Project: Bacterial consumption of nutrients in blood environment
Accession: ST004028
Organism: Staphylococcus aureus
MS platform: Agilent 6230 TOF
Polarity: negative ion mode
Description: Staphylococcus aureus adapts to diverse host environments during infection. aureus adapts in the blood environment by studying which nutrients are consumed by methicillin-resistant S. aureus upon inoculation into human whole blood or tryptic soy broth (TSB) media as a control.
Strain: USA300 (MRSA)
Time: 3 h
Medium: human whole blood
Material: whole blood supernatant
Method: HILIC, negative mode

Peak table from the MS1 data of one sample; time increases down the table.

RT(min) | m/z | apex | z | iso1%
8.43 | 722.794 | 8.0e3 | - | -
8.43 | 890.735 | 6.9e3 | 1 | 65
8.43 | 1102.705 | 6.5e3 | - | -
8.45 | 220.933 | 8.7e3 | - | -
8.45 | 322.892 | 6.4e3 | - | -
8.46 | 1008.705 | 9.4e3 | 1 | 56
8.48 | 926.749 | 6.5e3 | - | -
8.53 | 678.802 | 1.0e4 | - | -
8.53 | 738.791 | 7.6e3 | - | -
8.55 | 105.959 | 7.1e3 | - | -
8.55 | 857.760 | 7.0e3 | - | -
8.56 | 174.086 | 1.3e4 | - | -
8.56 | 242.076 | 1.0e4 | - | -
8.56 | 310.064 | 7.1e3 | - | -
8.56 | 265.938 | 6.6e3 | - | -
8.58 | 279.069 | 7.7e3 | - | -
8.60 | 240.087 | 8.8e3 | - | -
8.60 | 542.830 | 7.1e3 | - | -
8.60 | 822.748 | 6.1e3 | - | -
8.63 | 197.960 | 1.4e4 | - | -
8.63 | 581.524 | 9.9e3 | - | -
8.63 | 789.773 | 7.3e3 | - | -
8.65 | 136.987 | 1.3e4 | - | -
8.65 | 164.038 | 7.9e3 | - | -
8.65 | 610.817 | 7.8e3 | - | -
8.66 | 232.026 | 8.2e3 | - | -
8.68 | 1022.668 | 8.0e3 | - | -
8.71 | 636.818 | 3.1e4 | 1 | 21
8.71 | 694.778 | 7.9e3 | - | -
8.71 | 942.702 | 7.5e3 | - | -
8.73 | 198.011 | 6.2e3 | - | -
8.75 | 416.881 | 3.7e4 | - | -
8.75 | 992.723 | 7.9e3 | - | -
8.75 | 780.768 | 7.0e3 | - | -
8.76 | 1017.659 | 2.9e4 | 1 | 63
8.76 | 788.767 | 2.3e4 | - | -
8.76 | 939.637 | 2.0e4 | - | -
8.76 | 182.987 | 8.0e3 | - | -
8.76 | 303.998 | 6.5e3 | - | -
8.78 | 220.933 | 9.3e3 | - | -
8.78 | 170.943 | 8.4e3 | - | -
8.78 | 1038.014 | 7.3e3 | - | -
8.80 | 940.681 | 1.6e4 | - | -
8.80 | 104.953 | 8.0e3 | - | -
8.80 | 254.904 | 6.6e3 | - | -
8.81 | 872.729 | 1.4e4 | 1 | 38
8.81 | 198.946 | 9.2e3 | - | -
8.81 | 941.663 | 8.7e3 | - | -
8.81 | 1092.668 | 7.1e3 | 1 | 56
8.83 | 558.804 | 6.9e3 | - | -
8.83 | 406.855 | 6.3e3 | - | -
8.85 | 1021.635 | 1.0e4 | - | -
8.85 | 266.933 | 8.8e3 | - | -
8.85 | 846.730 | 6.6e3 | - | -
8.86 | 720.779 | 2.5e4 | 1 | 25
8.86 | 90.121 | 8.2e3 | - | -
8.86 | 474.841 | 6.6e3 | - | -
8.86 | 490.816 | 6.4e3 | - | -
8.88 | 568.830 | 3.2e4 | - | -
8.88 | 570.833 | 9.4e3 | - | -
8.88 | 738.768 | 8.3e3 | - | -
8.88 | 626.791 | 8.1e3 | - | -
8.88 | 778.739 | 7.5e3 | - | -
8.88 | 712.766 | 6.1e3 | - | -
8.88 | 796.733 | 6.1e3 | - | -
8.90 | 1024.680 | 1.0e4 | 1 | 49
8.90 | 418.882 | 8.3e3 | - | -
8.90 | 1037.994 | 7.5e3 | - | -
8.90 | 874.735 | 7.3e3 | - | -
8.90 | 974.670 | 6.6e3 | - | -
8.90 | 864.709 | 6.5e3 | - | -
8.91 | 145.967 | 7.8e3 | - | -
8.91 | 213.935 | 6.5e3 | - | -
8.91 | 862.705 | 6.3e3 | - | -
8.93 | 500.843 | 3.2e4 | - | -
8.93 | 804.740 | 2.1e4 | 1 | 32
8.93 | 888.698 | 1.4e4 | 1 | 34
8.93 | 502.843 | 8.6e3 | - | -
8.93 | 794.715 | 7.6e3 | - | -
8.93 | 1042.652 | 6.4e3 | - | -
8.93 | 338.865 | 6.3e3 | - | -
8.95 | 956.690 | 1.1e4 | - | -
8.95 | 654.802 | 9.7e3 | - | -
8.95 | 350.894 | 9.0e3 | - | -
8.95 | 1040.642 | 7.7e3 | - | -
8.95 | 297.151 | 7.0e3 | - | -
8.96 | 652.792 | 2.6e4 | - | -
8.96 | 736.753 | 2.3e4 | 1 | 29
8.96 | 821.717 | 7.0e3 | - | -
8.96 | 362.940 | 6.9e3 | - | -
8.96 | 812.710 | 6.6e3 | 1 | 66
8.98 | 972.660 | 1.0e4 | 1 | 43
9.00 | 586.804 | 1.1e4 | - | -
9.00 | 906.674 | 1.1e4 | - | -
9.00 | 946.659 | 6.4e3 | - | -
9.01 | 584.804 | 2.8e4 | - | -
9.01 | 660.749 | 6.8e3 | - | -
9.01 | 744.721 | 6.8e3 | - | -
9.03 | 822.714 | 1.0e4 | 1 | 36
9.03 | 988.637 | 1.0e4 | 1 | 47
